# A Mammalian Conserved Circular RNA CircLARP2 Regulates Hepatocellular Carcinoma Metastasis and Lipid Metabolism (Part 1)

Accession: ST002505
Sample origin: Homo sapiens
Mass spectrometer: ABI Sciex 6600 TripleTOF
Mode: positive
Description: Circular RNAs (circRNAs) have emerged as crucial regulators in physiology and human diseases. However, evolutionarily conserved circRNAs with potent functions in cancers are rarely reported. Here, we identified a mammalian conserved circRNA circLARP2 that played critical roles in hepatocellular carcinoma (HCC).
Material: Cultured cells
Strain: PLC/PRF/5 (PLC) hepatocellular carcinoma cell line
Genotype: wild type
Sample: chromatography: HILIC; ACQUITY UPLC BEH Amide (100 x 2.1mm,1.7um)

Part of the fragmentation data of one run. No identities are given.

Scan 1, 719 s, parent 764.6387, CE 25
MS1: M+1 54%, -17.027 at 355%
102.1279,4.6 184.0730,31.7 185.0766,8.2
186.0778,5.6 236.2369,41.0 252.2682,8.9
264.2680,100.0 282.2786,7.9 584.5757,13.8
586.5911,7.4 602.5857,7.5 764.6434,26.3

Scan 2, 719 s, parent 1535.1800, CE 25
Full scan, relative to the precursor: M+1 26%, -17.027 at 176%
184.0730,100.0 185.0765,6.5 788.6147,12.1
789.6189,13.6 790.5300,6.0

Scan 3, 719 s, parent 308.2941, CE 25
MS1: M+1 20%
308.2939,100.0

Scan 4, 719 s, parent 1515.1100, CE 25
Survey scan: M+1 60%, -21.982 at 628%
120.9661,28.2 164.0079,94.8 184.0729,6.1
605.5493,22.7 606.5527,19.0 627.5308,39.5
628.5331,33.9 725.5074,26.3 726.5106,25.3
768.5498,100.0 769.5534,94.4

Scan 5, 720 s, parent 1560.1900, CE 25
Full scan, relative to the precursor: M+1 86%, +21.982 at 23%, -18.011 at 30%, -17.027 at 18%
184.0730,100.0 814.6312,19.4

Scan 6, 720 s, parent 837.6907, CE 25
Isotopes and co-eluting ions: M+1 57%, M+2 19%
86.0968,5.3 146.9815,6.2 184.0729,100.0
654.5502,6.0 778.5412,4.2

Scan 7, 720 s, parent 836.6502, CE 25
86.0968,8.2 146.9815,16.2 184.0729,100.0
631.5635,5.2 653.5463,20.7 777.5392,12.5

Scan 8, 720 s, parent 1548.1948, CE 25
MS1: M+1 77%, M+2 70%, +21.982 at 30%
184.0730,100.0 605.5495,5.3 802.6309,19.0

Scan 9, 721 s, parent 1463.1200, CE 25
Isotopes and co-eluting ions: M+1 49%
95.0859,4.4 325.2733,6.0 339.2889,30.8
340.2923,11.3 353.3044,9.3 378.2760,10.8
575.5395,4.2 605.5493,100.0 606.5527,88.1

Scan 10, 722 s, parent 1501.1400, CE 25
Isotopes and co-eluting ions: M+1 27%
81.0704,5.4 95.0859,6.1 184.0733,4.2
363.2888,31.4 364.2569,6.0 364.2936,8.6
391.3199,23.5 392.2892,7.2 392.3281,6.1
393.2953,4.1 605.5491,100.0 606.5529,79.4
613.5544,4.8 614.5585,4.4

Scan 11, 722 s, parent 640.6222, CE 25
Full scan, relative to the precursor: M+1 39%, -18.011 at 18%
81.0703,0.7 95.0857,1.0 264.2682,1.2
283.2625,5.6 292.3000,1.0 311.2937,13.6
356.3517,16.4 384.3825,6.4 578.5868,2.6
622.6107,0.8 640.6287,100.0

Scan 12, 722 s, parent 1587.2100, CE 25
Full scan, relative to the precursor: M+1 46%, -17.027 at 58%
184.0729,100.0 185.0766,5.7 840.6482,9.2
841.6529,8.3
